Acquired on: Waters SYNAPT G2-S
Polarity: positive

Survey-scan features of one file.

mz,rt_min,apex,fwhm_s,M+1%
374.337,9.83,1.5e2,7,-
834.245,9.85,4.0e2,3,-
348.326,9.85,3.8e2,6,-
761.216,9.85,3.4e2,13,-
194.153,9.85,2.7e2,8,-
256.117,9.85,2.4e2,17,-
226.179,9.85,1.8e2,24,-
380.856,9.85,1.7e2,25,-
315.080,9.86,2.8e2,9,-
326.375,9.86,1.7e2,12,-
187.126,9.88,2.2e2,15,-
385.146,9.88,1.7e2,20,-
182.990,9.88,1.5e2,11,-
168.048,9.88,1.5e2,13,-
401.120,9.90,3.7e2,9,-
111.091,9.90,2.9e2,42,-
573.195,9.90,1.7e2,5,-
471.185,9.90,1.6e2,9,-
326.379,9.91,1.9e2,14,-
335.340,9.91,1.6e2,5,-
258.277,9.91,1.6e2,10,-
230.246,9.91,1.6e2,12,-
173.078,9.91,1.5e2,14,-
175.119,9.93,1.6e2,26,-
171.149,9.95,3.5e2,8,-
182.190,9.95,2.9e2,33,-
213.112,9.95,1.6e2,9,-
751.226,9.98,3.0e2,20,-
459.194,9.98,2.7e2,20,-
710.196,9.98,2.4e2,8,-
198.076,9.98,2.2e2,14,-
164.091,9.98,1.9e2,19,-
348.323,9.99,3.7e2,15,-
487.505,9.99,2.3e2,53,-
175.132,9.99,2.2e2,12,-
638.303,9.99,1.3e2,20,-
686.207,10.01,1.9e2,10,-
340.903,10.03,2.5e2,27,-
834.233,10.05,3.6e2,22,-
388.391,10.05,1.3e2,9,-
